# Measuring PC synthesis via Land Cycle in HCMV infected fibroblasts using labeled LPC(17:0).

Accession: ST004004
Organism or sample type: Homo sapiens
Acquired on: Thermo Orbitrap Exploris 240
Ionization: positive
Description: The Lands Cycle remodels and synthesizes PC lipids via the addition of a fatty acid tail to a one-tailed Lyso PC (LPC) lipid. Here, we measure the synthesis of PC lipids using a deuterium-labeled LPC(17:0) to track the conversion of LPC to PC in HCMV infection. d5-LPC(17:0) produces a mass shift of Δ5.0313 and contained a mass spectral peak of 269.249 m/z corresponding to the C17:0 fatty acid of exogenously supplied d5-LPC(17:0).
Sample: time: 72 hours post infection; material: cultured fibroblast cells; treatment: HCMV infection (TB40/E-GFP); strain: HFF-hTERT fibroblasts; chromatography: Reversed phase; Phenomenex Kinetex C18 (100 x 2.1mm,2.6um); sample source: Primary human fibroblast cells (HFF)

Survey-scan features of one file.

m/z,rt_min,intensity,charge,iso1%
796.664,8.03,4.1e5,-,-
674.644,8.03,2.8e5,-,-
823.098,8.03,2.1e5,-,-
762.527,8.03,1.8e5,-,-
919.574,8.03,1.3e5,-,-
584.525,8.05,4.1e5,1,31
800.108,8.05,3.0e5,-,-
589.480,8.05,2.8e5,-,-
668.618,8.05,2.4e5,-,-
521.367,8.05,1.5e5,-,-
868.555,8.06,6.1e5,1,63
795.569,8.06,4.6e5,-,-
822.123,8.06,2.9e5,-,-
549.488,8.06,2.5e5,1,52
850.630,8.06,2.3e5,-,-
831.694,8.06,2.3e5,1,56
767.657,8.06,2.0e5,-,-
517.447,8.06,1.6e5,-,-
837.545,8.06,1.5e5,-,-
536.400,8.06,1.5e5,-,-
634.576,8.06,1.3e5,-,-
699.255,8.06,1.2e5,-,-
903.588,8.06,1.1e5,-,-
872.567,8.07,3.2e5,-,-
940.554,8.07,2.7e5,-,-
764.557,8.07,1.8e5,-,-
371.101,8.07,1.3e5,-,-
705.587,8.07,1.3e5,-,-
833.239,8.07,1.2e5,-,-
683.318,8.07,8.9e4,-,-
827.575,8.09,5.1e5,1,34
704.558,8.09,4.2e5,1,70
734.606,8.09,2.7e5,-,-
889.650,8.09,2.6e5,-,-
832.652,8.09,1.5e5,-,-
610.410,8.09,1.0e5,-,-
1202.792,8.10,4.7e5,-,-
1184.779,8.10,4.3e5,-,-
946.572,8.10,3.2e5,1,50
235.169,8.10,2.1e5,-,-
536.165,8.10,1.2e5,-,-
823.603,8.11,3.6e5,-,-
1153.828,8.11,2.7e5,-,-
784.621,8.11,2.6e5,-,-
805.638,8.11,1.6e5,-,-
873.571,8.11,1.3e5,-,-
835.525,8.11,1.3e5,-,-
930.545,8.13,1.5e5,-,-
643.527,8.13,9.8e4,-,-
821.650,8.14,6.9e5,1,54
1162.818,8.14,5.2e5,1,95
804.588,8.14,3.5e5,1,40
682.681,8.14,3.1e5,-,-
726.540,8.14,1.6e5,-,-
735.609,8.14,1.1e5,-,-
339.345,8.14,1.1e5,-,-
801.674,8.15,7.0e5,-,-
702.412,8.15,5.4e5,-,-
1184.800,8.15,4.3e5,1,82
904.600,8.15,2.1e5,-,-
612.181,8.15,1.8e5,-,-
869.606,8.15,1.2e5,-,-
866.525,8.15,1.0e5,-,-
833.585,8.15,8.5e4,-,-
701.409,8.17,6.8e5,-,-
761.713,8.17,2.1e5,-,-
824.553,8.17,1.6e5,-,-
852.586,8.17,1.3e5,-,-
766.654,8.18,6.1e5,1,50
652.671,8.18,4.3e5,-,-
837.683,8.18,2.4e5,-,-
694.495,8.18,2.2e5,-,-
885.784,8.18,2.2e5,-,-
822.622,8.18,1.9e5,-,-
611.544,8.18,1.7e5,-,-
587.549,8.18,1.7e5,-,-
604.602,8.18,1.5e5,-,-
603.535,8.18,1.3e5,-,-
605.550,8.18,1.2e5,-,-
695.637,8.18,1.1e5,-,-
921.589,8.18,1.1e5,-,-
306.277,8.18,9.5e4,-,-
638.571,8.18,9.4e4,-,-
589.555,8.19,1.3e5,-,-
639.496,8.19,8.7e4,-,-
802.571,8.21,5.0e5,1,82
634.540,8.21,1.3e5,-,-
624.236,8.22,4.5e5,1,35
610.540,8.22,3.0e5,-,-
694.634,8.22,2.5e5,-,-
575.503,8.22,2.2e5,-,-
785.625,8.22,1.0e5,-,-
498.400,8.22,6.9e4,-,-
848.636,8.23,5.1e5,1,53
630.618,8.23,3.9e5,-,-
876.669,8.23,3.4e5,-,-
615.496,8.23,2.6e5,-,-
858.659,8.23,2.1e5,-,-
897.785,8.23,2.0e5,-,-
859.663,8.23,1.9e5,-,-
